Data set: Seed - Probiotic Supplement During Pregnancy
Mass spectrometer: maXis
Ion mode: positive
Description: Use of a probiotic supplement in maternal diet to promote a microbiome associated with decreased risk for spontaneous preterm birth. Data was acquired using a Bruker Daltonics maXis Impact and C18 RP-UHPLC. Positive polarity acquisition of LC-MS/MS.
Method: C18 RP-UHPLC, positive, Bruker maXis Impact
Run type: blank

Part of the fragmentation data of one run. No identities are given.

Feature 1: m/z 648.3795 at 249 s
MAJOR (33-100%):
648.3782
MINOR (0-8%):
133.0896 144.0787 166.0938 177.1159 233.0827 323.1911 337.1104 349.1730 645.3674 645.8748 646.3766

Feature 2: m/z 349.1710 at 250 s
MAJOR (33-100%):
347.1909 349.1716
MODERATE (8-33%):
105.0355 131.0873 149.0621 158.1095 215.0327 283.0903 291.1676 293.1817 333.1719 333.2115

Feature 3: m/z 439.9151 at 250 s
MAJOR (33-100%):
89.0611 133.0883 233.0828 437.2631 438.2649
MODERATE (8-33%):
124.0834 177.1178 349.1859 439.9131
MINOR (0-8%):
175.0396 377.2321 419.2566 435.2365 438.1850

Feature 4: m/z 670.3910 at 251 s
MAJOR (33-100%):
670.3920
MINOR (0-8%):
89.0611 133.0881 144.0791 177.1170 221.1423 233.0800 337.1110 383.2036 391.2194 667.3846 667.8643 668.3796

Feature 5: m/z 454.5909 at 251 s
MAJOR (33-100%):
133.0894 233.0828 435.2826 452.2768 452.9180
MODERATE (8-33%):
89.0622 149.0645 177.1174 189.0467 249.1117 335.1534 436.2768 437.2574 451.2855

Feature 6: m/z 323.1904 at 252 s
MAJOR (33-100%):
323.1903
MODERATE (8-33%):
321.1761
MINOR (0-8%):
111.0815 161.1061 207.1415 237.0864 249.1510 305.1796

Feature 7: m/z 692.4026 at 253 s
MAJOR (33-100%):
692.4018
MODERATE (8-33%):
133.0875
MINOR (0-8%):
89.0613 102.0697 124.0817 131.0742 155.1003 177.1136 183.1068 225.1199 351.2198 352.2220 381.1567 485.2308 689.3992 690.3988

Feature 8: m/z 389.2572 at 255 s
MAJOR (33-100%):
217.0843 389.2572
MODERATE (8-33%):
218.0873
MINOR (0-8%):
95.0852 155.1092 191.1060 215.0670 235.0966 333.1722 343.1966 375.2163 387.2388

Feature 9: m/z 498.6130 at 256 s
MAJOR (33-100%):
89.0610 102.0711 124.0800 133.0854 144.0783 166.0898 177.1134 233.0826 289.1442 437.2387 496.2753 496.6078 496.9449
MODERATE (8-33%):
134.0910 146.0968 155.1021 207.0595 261.1189 277.0953 291.1620 297.1493 438.2397 479.2501 495.3335

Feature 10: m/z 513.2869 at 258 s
MAJOR (33-100%):
513.2855
MODERATE (8-33%):
89.0611 133.0871 511.2721 511.6160
MINOR (0-8%):
124.0812 149.0595 154.0593 166.0895 177.1116 199.0916 221.1405 233.0810 251.0882 257.1596 303.1547 419.2420 481.2667 510.3161

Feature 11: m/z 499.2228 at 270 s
MAJOR (33-100%):
261.1059
MODERATE (8-33%):
262.1074
MINOR (0-8%):
166.0860 177.1075

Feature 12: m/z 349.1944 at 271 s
MAJOR (33-100%):
349.1942
MODERATE (8-33%):
149.0904 175.0713 331.2353 347.1831
MINOR (0-8%):
123.0816 133.0631 139.1092 147.0754 291.1154 347.1414

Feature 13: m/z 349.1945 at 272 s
MAJOR (33-100%):
349.1943
MODERATE (8-33%):
121.0643 347.1774
MINOR (0-8%):
123.0806 149.0586 293.2055 331.2304

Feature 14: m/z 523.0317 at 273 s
MAJOR (33-100%):
225.0466 243.0571
MODERATE (8-33%):
105.0315 226.0511 244.0602 261.1057 283.0861 285.1073 521.2984
MINOR (0-8%):
89.0583 133.0853 137.0570 144.0730 146.0897 160.9870 163.0721 177.1104 185.0148 188.1016 195.0105 197.0107 203.0278 215.0261 227.0534 245.0683 265.1587 267.0534 289.1332 295.0901 301.1001 313.0512 315.0437 520.2869 520.3223

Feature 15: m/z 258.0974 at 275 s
MAJOR (33-100%):
105.0318 160.9882 178.9990 197.0090 215.0190
MODERATE (8-33%):
112.9884 147.9809 163.0723 175.0053 180.0004
MINOR (0-8%):
77.0374 95.0482 106.0343 115.0052 116.9980 133.0152 151.0277 161.9926 165.9915 173.0464 182.9891 184.0004 191.0580 193.0131 198.0108 199.0131 211.0240 216.0240

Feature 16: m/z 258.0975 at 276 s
MAJOR (33-100%):
105.0314 160.9890 178.9972 197.0097 215.0218
MODERATE (8-33%):
163.0748 187.0634 205.0745

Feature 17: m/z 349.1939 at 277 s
MAJOR (33-100%):
349.1931
MINOR (0-8%):
105.0306 107.0838 165.0884 197.0086 291.1544 347.1752

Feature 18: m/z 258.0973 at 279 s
MAJOR (33-100%):
105.0315 160.9886 178.9984 197.0088 215.0192
MODERATE (8-33%):
163.0730
MINOR (0-8%):
106.0345 112.9889 116.9982 130.9997 147.9819 155.0327 161.9901 165.9915 171.0298 173.0453 180.0019 184.0009 189.0404 191.0563 198.0129 202.0125 216.0200 219.0284

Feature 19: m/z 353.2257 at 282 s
MAJOR (33-100%):
353.2248
MODERATE (8-33%):
351.2063
MINOR (0-8%):
79.0534 105.0315 119.0842 149.0564 161.1303 167.1065 195.0982 197.0086 199.0727 211.0637 223.0975 229.0743 251.0884 333.1700 334.1780

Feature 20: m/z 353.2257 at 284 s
MAJOR (33-100%):
351.2091 353.2259
MINOR (0-8%):
197.0081 221.1140 231.1344 333.1918 351.1739

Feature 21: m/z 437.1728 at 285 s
MAJOR (33-100%):
435.2660
MODERATE (8-33%):
417.2573
MINOR (0-8%):
105.0690 109.1017 131.0840 137.0919 175.1067 251.1257 291.1893 317.1283 319.1109 319.1813 347.2110 377.1516 377.2197 378.1577 434.2231 434.2551 435.1597 437.1756

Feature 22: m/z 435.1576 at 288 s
MAJOR (33-100%):
435.1566
MODERATE (8-33%):
175.1086 235.1288 377.1521
MINOR (0-8%):
83.0843 91.0527 97.1002 117.0677 121.0633 125.0923 129.0683 131.0827 133.0974 135.0760 142.0744 147.0777 147.1152 157.0992 171.0990 176.1123 189.1092 227.1249 228.1297 236.1328 243.0832 245.1349 313.1304 317.1313 318.1302 347.1073 378.1537 415.2278 416.2353 417.2575 433.2511

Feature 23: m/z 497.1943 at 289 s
MAJOR (33-100%):
259.0903
MODERATE (8-33%):
260.0941 261.1053 437.1722 497.1936
MINOR (0-8%):
117.0675 133.0988 175.1101 257.1092 262.1088 317.1343 377.1525 438.1732

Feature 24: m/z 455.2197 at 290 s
MAJOR (33-100%):
455.2187
MODERATE (8-33%):
211.0904 267.1160
MINOR (0-8%):
83.0855 97.0980 125.0937 135.0786 171.0987 181.0491 189.1078 194.1194 212.0950 245.1329 246.1401 268.1206 269.1197 285.1231 337.1564 452.2660 453.2110 453.2439 453.2777

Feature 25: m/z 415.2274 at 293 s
MAJOR (33-100%):
97.0992 125.0940 171.0984 227.1239 415.2263
MODERATE (8-33%):
83.0823 107.0826 126.0969 143.1040 153.0892 189.1076 261.1060
MINOR (0-8%):
67.0523 79.0525 81.0661 111.0778 117.0676 123.0786 135.0780 147.0773 172.1068 228.1268 235.1285 245.0650 245.1369 301.0988 397.2199

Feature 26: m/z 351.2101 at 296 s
MAJOR (33-100%):
351.2095
MODERATE (8-33%):
349.1922
MINOR (0-8%):
109.0651 251.1234 349.1545

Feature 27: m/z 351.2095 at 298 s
MAJOR (33-100%):
351.2091
MODERATE (8-33%):
349.1943
MINOR (0-8%):
95.0843 123.0828 133.0965 160.9896 165.0895 333.1989

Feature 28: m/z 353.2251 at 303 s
MAJOR (33-100%):
351.2099 353.2235
MINOR (0-8%):
178.9973

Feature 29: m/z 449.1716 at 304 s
MAJOR (33-100%):
449.1716
MODERATE (8-33%):
333.0902
MINOR (0-8%):
81.0687 97.0646 97.1012 109.0610 121.0978 123.0371 125.0947 131.0855 139.1099 171.0990 185.1143 189.1118 191.1018 193.1171 203.1231 205.0799 227.1250 233.0732 241.1382 245.1374 249.1444 259.1531 276.1930 277.1931 333.1688 333.2086 334.0933 335.0960 349.1967 351.2110 429.2340 430.2480 447.2304 447.2621

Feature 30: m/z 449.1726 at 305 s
MAJOR (33-100%):
449.1721
MODERATE (8-33%):
333.0897
MINOR (0-8%):
121.1000 125.0949 139.1095 149.0593 171.0990 193.1174 203.1256 227.1234 233.0752 241.1398 245.1357 257.0978 259.1517 276.1893 327.1342 333.2067 334.0940 335.0926 351.2050 447.2318 447.2705

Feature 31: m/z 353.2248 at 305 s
MAJOR (33-100%):
351.2094 353.2247
MINOR (0-8%):
119.0785 124.9865

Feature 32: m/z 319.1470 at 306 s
MAJOR (33-100%):
319.1468
MODERATE (8-33%):
197.1112
MINOR (0-8%):
160.9899 198.1172

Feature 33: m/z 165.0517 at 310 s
MAJOR (33-100%):
121.0261
MODERATE (8-33%):
122.0306 165.0504
MINOR (0-8%):
65.0389 93.0336 105.0308 111.0414 120.9989

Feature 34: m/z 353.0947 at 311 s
MAJOR (33-100%):
353.0942
MODERATE (8-33%):
351.2097
MINOR (0-8%):
135.0451 178.9993 247.1322

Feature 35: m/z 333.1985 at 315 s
MAJOR (33-100%):
121.0255 149.0571 165.0516
MODERATE (8-33%):
105.0316 166.0549
MINOR (0-8%):
122.0290 150.0599 151.0612 167.0583 195.0969 317.2012 331.1710 333.1975

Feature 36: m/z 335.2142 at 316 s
MAJOR (33-100%):
335.2134
MODERATE (8-33%):
166.0558 317.2016
MINOR (0-8%):
81.0703 93.0698 105.0304 123.1164 149.0563 165.0545 318.2068 333.2020

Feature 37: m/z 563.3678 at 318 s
MAJOR (33-100%):
563.3684
MINOR (0-8%):
171.0965 227.1247 261.1012 373.1809 415.2300 447.2643 561.3291

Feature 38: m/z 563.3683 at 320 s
MAJOR (33-100%):
563.3676
MINOR (0-8%):
159.1171 363.2121 445.2441 447.2634 505.3009 561.2585 561.3284

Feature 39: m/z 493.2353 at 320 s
MAJOR (33-100%):
493.2334
MODERATE (8-33%):
491.2869
MINOR (0-8%):
81.0686 107.0832 123.1104 125.0945 227.1225 249.1045 251.1168 319.1826 337.1998 355.2173 356.2118 371.1774

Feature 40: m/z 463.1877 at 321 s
MAJOR (33-100%):
463.1878
MODERATE (8-33%):
347.1036
MINOR (0-8%):
164.9155 233.0728 234.0766 271.1116 341.1571 345.1974 348.1127 361.1886 393.2633 401.2672 445.2171 461.2404 461.2826
